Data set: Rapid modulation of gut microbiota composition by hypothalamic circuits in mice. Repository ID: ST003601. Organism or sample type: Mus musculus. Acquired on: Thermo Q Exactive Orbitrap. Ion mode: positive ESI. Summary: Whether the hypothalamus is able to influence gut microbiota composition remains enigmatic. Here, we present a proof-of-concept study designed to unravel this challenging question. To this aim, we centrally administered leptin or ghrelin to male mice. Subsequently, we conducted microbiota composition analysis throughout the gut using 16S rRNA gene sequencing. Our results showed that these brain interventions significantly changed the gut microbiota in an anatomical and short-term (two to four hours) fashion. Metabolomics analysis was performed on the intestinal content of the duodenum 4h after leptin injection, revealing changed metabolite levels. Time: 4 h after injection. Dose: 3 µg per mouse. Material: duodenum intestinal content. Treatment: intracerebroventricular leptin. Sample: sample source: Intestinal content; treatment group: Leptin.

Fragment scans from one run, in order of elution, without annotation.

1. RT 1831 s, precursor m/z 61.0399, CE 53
strong (>30%): 61.0399
medium (5-30%): 52.9983

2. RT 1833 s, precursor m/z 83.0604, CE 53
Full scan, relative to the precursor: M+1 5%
strong (>30%): 82.0692 83.0605

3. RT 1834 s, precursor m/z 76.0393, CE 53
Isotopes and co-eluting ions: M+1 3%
strong (>30%): 58.0656
medium (5-30%): 59.1852 66.1224 70.8392 73.1694

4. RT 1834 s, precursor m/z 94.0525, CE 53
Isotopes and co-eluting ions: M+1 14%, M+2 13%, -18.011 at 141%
strong (>30%): 52.0186 53.0265 53.9291 68.9214

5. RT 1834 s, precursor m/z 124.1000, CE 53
strong (>30%): 59.0680 77.0913 82.9449
medium (5-30%): 83.0602 92.0032

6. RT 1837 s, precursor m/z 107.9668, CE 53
strong (>30%): 63.0000 98.0117 98.0523

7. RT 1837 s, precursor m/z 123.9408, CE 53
strong (>30%): 59.0681 77.0916 92.0038

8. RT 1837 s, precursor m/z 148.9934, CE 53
strong (>30%): 50.6565 60.2795 60.8819 93.9926 98.6456

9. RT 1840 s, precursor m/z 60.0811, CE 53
strong (>30%): 60.0811
medium (5-30%): 60.0447

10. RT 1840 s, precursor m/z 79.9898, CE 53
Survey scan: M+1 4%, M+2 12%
strong (>30%): 61.9244 62.0229 68.5284 70.2433 70.6148

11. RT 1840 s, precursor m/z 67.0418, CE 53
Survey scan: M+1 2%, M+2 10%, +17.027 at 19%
strong (>30%): 50.4482

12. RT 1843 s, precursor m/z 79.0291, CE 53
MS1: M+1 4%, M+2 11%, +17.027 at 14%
strong (>30%): 52.0186

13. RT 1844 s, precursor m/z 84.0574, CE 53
strong (>30%): 56.0499 64.9039

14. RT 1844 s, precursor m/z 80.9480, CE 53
strong (>30%): 53.9978 54.0342

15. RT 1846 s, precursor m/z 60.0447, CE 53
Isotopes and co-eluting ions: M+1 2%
strong (>30%): 57.1774

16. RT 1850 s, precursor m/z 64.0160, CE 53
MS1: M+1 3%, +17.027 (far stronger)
strong (>30%): 51.7731 52.7198 57.0926 57.7607 59.9214 60.3593

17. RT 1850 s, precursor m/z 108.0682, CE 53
strong (>30%): 62.9998 92.0046

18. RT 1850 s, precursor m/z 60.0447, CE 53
strong (>30%): 60.0811
medium (5-30%): 60.0447

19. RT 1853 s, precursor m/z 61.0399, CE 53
strong (>30%): 61.0399
medium (5-30%): 51.4113

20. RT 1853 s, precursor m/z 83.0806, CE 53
strong (>30%): 52.8208 56.5107 62.7121 65.1370 70.2373

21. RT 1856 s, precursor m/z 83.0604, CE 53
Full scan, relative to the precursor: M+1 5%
strong (>30%): 83.0606 83.2368

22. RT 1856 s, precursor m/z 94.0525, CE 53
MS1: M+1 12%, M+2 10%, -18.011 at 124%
strong (>30%): 53.0266 67.0420 91.9245 94.0530

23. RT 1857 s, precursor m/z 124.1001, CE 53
strong (>30%): 77.0912 79.0542
medium (5-30%): 59.0680

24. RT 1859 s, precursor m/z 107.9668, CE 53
strong (>30%): 62.9998
medium (5-30%): 67.0420 72.0809 76.0664

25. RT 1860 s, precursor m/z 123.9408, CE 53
strong (>30%): 77.0912
medium (5-30%): 59.0677 79.0545 97.8965

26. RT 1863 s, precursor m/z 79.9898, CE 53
strong (>30%): 59.1838 61.5318 63.7416 64.5025 65.9931 66.9185

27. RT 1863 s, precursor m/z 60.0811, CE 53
strong (>30%): 60.0812
medium (5-30%): 60.0447

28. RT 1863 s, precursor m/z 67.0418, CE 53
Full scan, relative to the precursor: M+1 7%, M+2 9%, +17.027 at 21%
strong (>30%): 66.0340 67.0294

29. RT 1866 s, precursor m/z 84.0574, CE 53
strong (>30%): 56.0499
medium (5-30%): 57.0908 62.1339 67.3742

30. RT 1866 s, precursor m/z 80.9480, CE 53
strong (>30%): 53.9979 54.0342

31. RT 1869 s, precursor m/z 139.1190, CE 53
strong (>30%): 92.0033 92.1103 98.0600 114.9070 121.0397

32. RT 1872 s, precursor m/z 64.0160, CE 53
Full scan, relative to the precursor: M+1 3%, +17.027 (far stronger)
strong (>30%): 53.8110 54.9459 64.0185

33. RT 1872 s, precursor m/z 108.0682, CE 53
strong (>30%): 63.0000 72.0810 81.0071 92.0021

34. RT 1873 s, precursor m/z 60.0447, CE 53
strong (>30%): 60.0811
medium (5-30%): 60.0447

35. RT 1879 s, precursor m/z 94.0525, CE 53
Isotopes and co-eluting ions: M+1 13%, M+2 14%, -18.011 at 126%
strong (>30%): 55.9834 89.8993 94.0525

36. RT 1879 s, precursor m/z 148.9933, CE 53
strong (>30%): 55.7453 56.2820 69.2028 70.4003 71.0041 92.0028

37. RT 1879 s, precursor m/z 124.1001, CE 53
strong (>30%): 77.0912
medium (5-30%): 59.0681 67.0429 71.9529 100.0882

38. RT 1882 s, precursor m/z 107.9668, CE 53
strong (>30%): 62.9997
medium (5-30%): 53.7623 68.6161

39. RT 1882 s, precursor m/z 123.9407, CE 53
strong (>30%): 59.0679 77.0913
medium (5-30%): 51.9798 65.8987 73.9059 110.1259

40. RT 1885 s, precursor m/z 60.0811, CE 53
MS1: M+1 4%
strong (>30%): 60.0811
medium (5-30%): 60.0448

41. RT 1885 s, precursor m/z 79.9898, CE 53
strong (>30%): 58.4318 76.2652

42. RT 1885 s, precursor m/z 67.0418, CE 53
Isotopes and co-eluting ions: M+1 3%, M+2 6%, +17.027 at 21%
strong (>30%): 60.1328 63.9856

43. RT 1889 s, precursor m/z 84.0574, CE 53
strong (>30%): 56.0498
medium (5-30%): 74.0967

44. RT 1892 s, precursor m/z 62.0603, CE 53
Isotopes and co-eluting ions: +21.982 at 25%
strong (>30%): 62.0605
medium (5-30%): 54.6102 55.9878 57.3103 57.8836

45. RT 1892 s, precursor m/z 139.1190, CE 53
strong (>30%): 92.1103 98.0601 121.0397
medium (5-30%): 62.9055 92.0024

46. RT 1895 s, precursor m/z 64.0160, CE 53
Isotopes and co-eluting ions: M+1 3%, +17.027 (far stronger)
strong (>30%): 51.3206 64.0184

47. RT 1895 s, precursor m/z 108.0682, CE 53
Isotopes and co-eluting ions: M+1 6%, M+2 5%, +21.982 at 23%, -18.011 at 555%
strong (>30%): 62.9998 92.0035
medium (5-30%): 51.9483

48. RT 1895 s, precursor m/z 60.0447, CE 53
strong (>30%): 60.0811
medium (5-30%): 60.0447

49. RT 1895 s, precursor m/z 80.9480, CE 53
strong (>30%): 53.9979 54.0343

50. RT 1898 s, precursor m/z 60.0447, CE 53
strong (>30%): 51.9530

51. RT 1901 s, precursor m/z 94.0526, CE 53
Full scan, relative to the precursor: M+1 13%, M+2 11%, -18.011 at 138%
strong (>30%): 52.0186 92.0006

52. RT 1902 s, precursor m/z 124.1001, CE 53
strong (>30%): 59.0679 64.0059 77.0914 92.0023 107.9725
medium (5-30%): 54.0585 57.0272

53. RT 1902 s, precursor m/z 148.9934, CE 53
strong (>30%): 50.5895 64.9509 67.1864 92.0038 119.4892

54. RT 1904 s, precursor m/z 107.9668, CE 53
strong (>30%): 62.9999 92.0047
medium (5-30%): 103.9711

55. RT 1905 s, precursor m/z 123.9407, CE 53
strong (>30%): 59.0680 77.0912
medium (5-30%): 86.0637 92.1303

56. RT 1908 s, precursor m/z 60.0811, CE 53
strong (>30%): 60.0811
medium (5-30%): 60.0447

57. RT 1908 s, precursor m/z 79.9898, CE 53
strong (>30%): 51.2040 52.5120 58.3523 71.1146 75.8529

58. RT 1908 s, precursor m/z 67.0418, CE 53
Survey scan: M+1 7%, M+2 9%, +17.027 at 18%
strong (>30%): 51.3620 51.5986 52.9533 54.6070

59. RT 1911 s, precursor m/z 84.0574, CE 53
strong (>30%): 56.0500
medium (5-30%): 52.9562 77.0155

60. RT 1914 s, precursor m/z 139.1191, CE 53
strong (>30%): 92.1103 98.0602 121.0397

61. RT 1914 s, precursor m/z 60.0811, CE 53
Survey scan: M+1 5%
strong (>30%): 52.5346

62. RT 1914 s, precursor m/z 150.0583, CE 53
strong (>30%): 56.0498 61.0109 104.0530 133.0320
medium (5-30%): 59.9566 106.8875

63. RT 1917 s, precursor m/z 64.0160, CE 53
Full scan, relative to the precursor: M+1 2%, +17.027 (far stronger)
strong (>30%): 55.4705 57.0403 57.9253 61.3875 61.6602 64.0183
